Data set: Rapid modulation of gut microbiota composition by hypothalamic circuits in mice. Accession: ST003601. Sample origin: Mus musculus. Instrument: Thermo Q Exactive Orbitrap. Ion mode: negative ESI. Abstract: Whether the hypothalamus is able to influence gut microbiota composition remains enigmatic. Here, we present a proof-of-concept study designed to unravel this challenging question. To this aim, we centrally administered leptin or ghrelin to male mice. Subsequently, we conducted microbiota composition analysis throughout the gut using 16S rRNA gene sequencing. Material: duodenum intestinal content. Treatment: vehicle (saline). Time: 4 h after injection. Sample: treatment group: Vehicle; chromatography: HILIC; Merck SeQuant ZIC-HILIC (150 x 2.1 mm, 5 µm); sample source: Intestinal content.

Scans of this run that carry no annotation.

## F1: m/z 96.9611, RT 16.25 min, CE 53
78.9595: 569
79.9578: 377
80.9886: 41
91.9914: 67
96.9611: 999

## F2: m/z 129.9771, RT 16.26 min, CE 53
52.9534: 60
61.9883: 999
69.9553: 68
76.9085: 64
88.0416: 121
121.8740: 86
127.9438: 85

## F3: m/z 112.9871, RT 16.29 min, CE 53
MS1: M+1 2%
68.9958: 999
112.9871: 43

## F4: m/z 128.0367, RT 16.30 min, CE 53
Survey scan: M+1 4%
69.1699: 68
86.7136: 73
95.3444: 74
101.5046: 67
128.0369: 999

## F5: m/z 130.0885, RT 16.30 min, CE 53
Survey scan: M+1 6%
61.4165: 47
61.9883: 999
90.4015: 50
90.8505: 52
109.9170: 56
118.4869: 55

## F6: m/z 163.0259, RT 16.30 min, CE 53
61.9885: 234
71.0458: 160
72.0347: 328
75.0133: 154
86.0463: 259
87.0540: 170
91.9909: 250
100.0577: 999
118.0816: 159
145.0518: 397

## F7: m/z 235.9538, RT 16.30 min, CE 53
61.9883: 999
64.0467: 36
91.9921: 41
138.1503: 38

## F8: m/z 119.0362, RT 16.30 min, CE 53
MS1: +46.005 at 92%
59.0138: 999
67.0951: 454
85.1559: 462
110.6918: 422

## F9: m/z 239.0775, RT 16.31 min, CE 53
50.0328: 164
61.9884: 999
70.0493: 180
91.9927: 278
160.9307: 238
236.9256: 250

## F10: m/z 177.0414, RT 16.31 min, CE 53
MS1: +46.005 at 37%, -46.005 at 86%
68.9805: 584
87.8905: 639
91.9901: 999
110.9184: 660

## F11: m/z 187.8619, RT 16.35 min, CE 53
61.9883: 999
77.9190: 63
91.9912: 109
136.9614: 63
141.8701: 384
156.1601: 71
159.8803: 324

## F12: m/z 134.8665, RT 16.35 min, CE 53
65.0145: 466
89.0251: 512
92.0263: 999
134.8666: 740
